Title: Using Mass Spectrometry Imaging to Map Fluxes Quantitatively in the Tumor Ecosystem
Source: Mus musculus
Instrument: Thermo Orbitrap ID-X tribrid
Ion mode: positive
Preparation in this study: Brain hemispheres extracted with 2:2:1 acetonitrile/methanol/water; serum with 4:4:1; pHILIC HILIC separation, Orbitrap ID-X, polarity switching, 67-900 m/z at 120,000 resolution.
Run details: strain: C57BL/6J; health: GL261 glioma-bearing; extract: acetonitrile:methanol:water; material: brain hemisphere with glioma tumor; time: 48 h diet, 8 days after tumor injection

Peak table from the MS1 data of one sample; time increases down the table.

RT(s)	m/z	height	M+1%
703	280.993	2.5e3	-
703	159.061	2.5e3	-
703	150.091	1.5e3	-
705	202.180	2.1e4	-
705	173.478	1.0e4	-
705	72.081	5.2e3	-
705	157.028	4.9e3	-
705	145.985	4.0e3	-
705	148.060	3.4e3	-
705	742.816	2.4e3	-
705	176.959	1.7e3	-
705	408.892	1.7e3	-
705	592.824	1.5e3	-
707	74.096	2.5e4	-
707	130.159	1.5e4	-
707	80.049	1.2e4	-
707	139.018	4.4e3	-
707	97.991	4.3e3	-
707	168.069	2.3e3	-
709	178.975	1.4e4	-
709	160.076	1.1e4	-
709	104.037	8.6e3	-
709	105.045	8.4e3	-
709	103.956	7.2e3	-
709	99.055	4.7e3	-
709	123.080	4.4e3	-
709	141.051	4.2e3	-
709	202.924	4.0e3	-
709	191.091	3.8e3	-
709	141.138	1.9e3	-
709	264.899	1.8e3	-
709	140.082	1.7e3	-
709	163.075	1.6e3	-
709	80.024	1.4e3	-
711	212.092	5.5e4	-
711	89.060	6.7e3	-
711	162.009	6.1e3	-
711	151.096	3.6e3	-
711	128.082	3.3e3	-
711	471.885	3.0e3	-
711	375.921	2.7e3	-
711	101.071	2.7e3	-
711	454.829	2.5e3	-
711	434.846	2.4e3	-
711	456.909	2.2e3	-
711	434.855	1.6e3	-
713	236.934	6.8e3	-
713	96.044	3.8e3	-
713	199.180	3.6e3	-
713	129.066	2.9e3	-
713	432.847	2.2e3	-
715	114.091	9.0e3	-
715	188.070	5.2e3	-
715	163.133	4.6e3	-
715	118.065	3.4e3	-
715	88.233	1.4e3	-
717	177.975	1.1e4	-
717	72.081	6.0e3	-
717	116.143	4.9e3	-
717	97.991	4.2e3	-
717	242.284	2.1e3	-
717	158.081	2.1e3	-
717	296.917	1.6e3	-
717	120.081	1.6e3	-
717	118.123	1.5e3	-
719	158.154	8.2e3	-
719	86.096	5.6e3	-
719	84.044	5.1e3	-
719	111.092	5.0e3	-
719	139.018	4.9e3	-
719	118.086	3.9e3	-
719	147.113	3.9e3	-
719	125.071	3.9e3	-
719	172.116	3.8e3	-
719	152.082	3.4e3	-
719	101.071	3.1e3	-
719	90.055	2.9e3	-
719	376.921	2.6e3	-
719	435.930	2.2e3	-
719	124.076	2.2e3	-
719	552.885	2.1e3	-
719	538.814	1.5e3	-
721	113.107	7.3e3	-
721	103.075	6.9e3	-
721	157.028	6.4e3	-
721	132.102	5.6e3	-
721	132.077	4.9e3	-
721	116.002	4.8e3	-
721	91.054	4.7e3	-
721	130.050	4.5e3	-
721	151.096	3.7e3	-
721	126.055	3.6e3	-
721	173.081	3.4e3	-
721	109.076	3.3e3	-
721	100.112	3.0e3	-
721	608.802	2.4e3	-
721	177.102	2.0e3	-
723	105.045	7.3e3	-
723	102.055	3.5e3	-
723	90.021	2.5e3	-
723	410.041	2.1e3	-
723	82.048	1.5e3	-
725	98.984	3.2e4	-
725	160.076	1.7e4	13
725	178.975	1.3e4	-
725	88.076	6.6e3	-
725	116.071	5.7e3	-
725	154.086	4.3e3	-
725	105.055	3.5e3	-
725	588.838	3.4e3	-
725	134.012	3.4e3	-
725	395.891	2.7e3	-
725	172.097	2.7e3	-
725	252.144	1.8e3	-
725	97.040	1.6e3	-
725	106.086	1.6e3	-
727	270.148	7.8e3	-
727	132.077	7.1e3	-
727	123.080	5.3e3	-
727	99.055	4.5e3	-
727	199.180	4.4e3	-
727	125.071	4.0e3	-
727	137.046	3.9e3	-
727	186.076	2.1e3	-
727	588.827	2.1e3	-
727	146.081	2.0e3	-
727	152.107	1.8e3	-
727	169.086	1.5e3	-
727	168.065	1.5e3	-
728	81.045	3.4e4	-
728	214.927	5.3e3	-
728	120.066	3.0e3	-
728	100.112	2.9e3	-
728	456.854	2.2e3	-
728	113.034	1.9e3	-
728	97.065	1.8e3	-
728	441.271	1.7e3	-
730	144.980	2.0e4	-
730	100.039	2.6e3	-
730	417.873	2.2e3	-
730	180.044	1.5e3	-
732	89.060	6.3e3	-
732	115.087	5.8e3	-
732	123.040	3.1e3	-
732	427.378	2.6e3	-
732	198.124	2.1e3	-
732	450.849	2.0e3	-
732	290.269	1.9e3	-
732	198.112	1.7e3	-
734	116.143	4.4e3	-
734	284.197	2.6e3	-
734	276.926	2.2e3	-
734	167.154	1.5e3	-
736	352.929	3.5e4	-
736	376.893	1.3e4	-
736	236.934	8.7e3	-
736	374.910	6.0e3	-
736	220.932	4.9e3	-
736	126.055	3.7e3	-
736	202.924	3.7e3	-
736	436.848	2.9e3	-
736	200.128	2.6e3	-
736	416.864	2.4e3	-
736	258.978	2.3e3	-
736	214.087	2.2e3	-
736	400.244	1.6e3	-
738	92.036	2.5e4	-
738	273.955	5.8e3	-
738	199.987	4.3e3	-
738	91.054	4.0e3	-
738	552.885	2.0e3	-
738	313.176	2.0e3	-
738	115.050	1.4e3	-
740	122.095	1.1e4	-
740	145.985	5.8e3	-
740	173.081	5.0e3	-
740	103.955	4.9e3	-
740	128.953	4.2e3	-
740	141.051	3.9e3	-
740	152.057	3.4e3	-
740	763.325	2.2e3	-
740	150.077	1.9e3	-
740	132.055	1.9e3	-
742	111.055	4.0e3	-
742	155.070	3.6e3	-
742	123.040	3.6e3	-
742	100.024	2.5e3	-
742	98.071	2.2e3	-
744	112.051	9.4e3	-
744	100.076	7.8e3	-
744	163.133	4.9e3	-
744	214.099	4.8e3	-
744	184.073	4.1e3	-
744	170.117	4.0e3	-
744	156.077	3.1e3	-
744	69.033	3.1e3	-
744	239.135	3.1e3	-
744	215.094	2.7e3	-
744	95.086	2.4e3	-
744	365.207	2.4e3	-
744	629.838	2.2e3	-
744	196.133	1.8e3	-
744	175.039	1.7e3	-
744	551.885	1.4e3	-
746	178.975	1.2e4	-
746	121.086	1.0e4	-
746	132.102	6.8e3	-
746	103.956	6.6e3	-
746	86.060	6.1e3	-
746	123.080	5.5e3	-
746	96.044	3.8e3	-
746	280.993	2.6e3	-
746	158.081	2.2e3	-
746	212.212	1.5e3	-
748	95.060	5.7e3	-
748	97.991	5.7e3	-
748	110.060	3.7e3	-
748	109.076	2.8e3	-
748	435.930	2.1e3	-
748	180.102	1.7e3	-
750	104.071	2.6e4	-
750	214.091	2.1e4	-
750	213.095	6.8e3	-
750	72.081	6.6e3	-
750	88.076	6.4e3	-
750	116.002	5.8e3	-
750	111.055	4.8e3	-
750	148.060	4.6e3	-
750	118.086	4.4e3	-
750	86.096	4.1e3	-
750	100.112	4.0e3	-
750	172.116	3.8e3	-
750	91.054	3.5e3	-
750	189.123	3.3e3	-
750	195.088	3.3e3	-
750	294.154	2.3e3	-
750	160.097	1.8e3	-
750	383.218	1.7e3	-
752	157.028	6.6e3	-
752	100.076	6.5e3	-
752	105.055	5.8e3	-
752	214.927	4.7e3	-
752	127.050	2.6e3	-
752	396.878	1.6e3	-
754	178.975	1.1e4	-
754	139.018	5.2e3	-
754	134.012	3.6e3	-
754	125.071	3.4e3	-
754	168.069	2.7e3	-
754	590.800	2.5e3	-
754	408.892	1.7e3	-
756	132.102	8.0e3	-
756	103.075	5.2e3	-
756	111.092	4.3e3	-
756	277.972	3.3e3	-
756	374.895	3.1e3	-
756	214.087	2.7e3	-
756	276.926	1.9e3	-
756	120.023	1.5e3	-
758	99.055	6.2e3	-
758	90.055	3.8e3	-
758	161.050	1.9e3	-
758	202.967	1.8e3	-
758	295.937	1.7e3	-
758	181.122	1.5e3	-
760	121.086	1.1e4	-
760	190.107	1.0e4	-
760	123.100	6.6e3	-
760	72.081	5.3e3	-
760	199.180	4.6e3	-
760	113.071	4.4e3	-
760	132.077	4.1e3	-
760	74.060	4.1e3	-
760	151.061	4.0e3	-
760	194.118	3.6e3	-
760	96.044	3.5e3	-
760	164.067	2.9e3	-
760	516.833	2.7e3	-
760	180.044	1.5e3	-
762	213.098	3.9e4	-
762	277.977	3.8e4	-
762	145.134	1.4e4	-
762	552.857	7.4e3	-
762	104.037	7.0e3	-
762	116.071	6.8e3	-
762	772.773	6.3e3	-
762	99.055	5.3e3	-
762	152.071	5.2e3	-
762	393.920	5.1e3	-
762	123.080	4.8e3	-
762	126.055	4.5e3	-
762	236.909	4.3e3	-
762	147.113	3.9e3	-
762	412.864	3.9e3	-
762	75.100	3.7e3	-
762	152.057	3.6e3	-
762	127.087	3.2e3	-
762	149.023	2.9e3	-
762	529.903	2.7e3	-
762	138.055	2.6e3	-
762	193.143	2.6e3	-
762	476.852	2.5e3	-
762	214.144	1.9e3	-
762	630.783	1.9e3	-
762	147.076	1.7e3	-
762	189.087	1.3e3	-
764	171.113	4.7e4	-
764	354.908	6.1e3	-
764	116.002	5.6e3	-
764	236.934	4.5e3	-
764	154.086	4.4e3	-
764	130.086	4.0e3	-
764	202.228	3.9e3	-
764	97.991	3.8e3	-
764	193.133	3.5e3	-
764	166.086	3.3e3	-
764	179.060	2.9e3	-
764	596.821	2.8e3	-
764	196.080	2.6e3	-
764	156.102	2.4e3	-
764	257.149	2.2e3	-
764	167.154	1.6e3	-
766	80.049	8.4e3	-
766	233.915	5.3e3	-
766	141.051	4.8e3	-
766	206.154	4.7e3	-
766	118.086	3.5e3	-
766	138.066	3.3e3	-
766	434.846	2.7e3	-
766	115.123	2.6e3	-
766	136.076	2.5e3	-
766	186.076	2.2e3	-
766	98.071	1.8e3	-
768	235.966	1.3e4	-
768	139.123	8.0e3	-
768	83.060	7.5e3	-
768	95.060	6.7e3	-
768	173.081	5.2e3	-
768	118.065	3.5e3	-
768	123.040	3.1e3	-
768	75.055	2.8e3	-
768	124.076	2.4e3	-
768	120.056	2.1e3	-
768	167.106	1.8e3	-
768	113.034	1.8e3	-
768	336.897	1.7e3	-
768	217.998	1.7e3	-
768	106.052	1.7e3	-
768	182.117	1.6e3	-
770	194.085	4.0e4	-
770	81.045	3.1e4	-
770	123.964	1.8e4	-
770	128.953	7.2e3	-
770	72.081	6.0e3	-
770	235.913	4.8e3	-
770	412.873	4.8e3	-
770	75.100	4.1e3	-
770	155.070	3.7e3	-
770	84.044	3.7e3	-
770	74.060	3.6e3	-
770	355.954	3.5e3	-
770	98.060	2.9e3	-
770	296.917	2.8e3	-
770	376.921	2.6e3	-
770	139.095	2.6e3	-
770	139.087	2.6e3	-
770	259.975	2.0e3	-
770	228.123	1.8e3	-
770	295.937	1.8e3	-
770	277.128	1.8e3	-
772	259.966	1.4e4	-
772	596.809	1.3e4	-
772	236.950	1.1e4	-
772	398.875	9.1e3	-
772	103.956	8.8e3	-
772	748.827	8.0e3	-
772	191.091	8.0e3	-
772	100.076	7.5e3	-
772	770.809	7.3e3	-
772	139.018	6.8e3	-
772	220.931	6.4e3	-
772	130.050	6.1e3	-
772	240.142	5.5e3	-
772	574.839	5.5e3	-
772	194.082	5.0e3	-
772	93.040	4.9e3	-
772	498.822	4.1e3	-
772	93.045	3.6e3	-
772	284.197	3.5e3	-
772	130.966	3.5e3	-
772	97.076	3.1e3	-
772	434.855	2.9e3	-
772	129.066	2.7e3	-
772	279.959	2.5e3	-
772	96.081	2.4e3	-
772	180.102	2.3e3	-
772	80.045	2.2e3	-
772	258.978	2.0e3	-
772	329.182	2.0e3	-
772	616.795	1.8e3	-
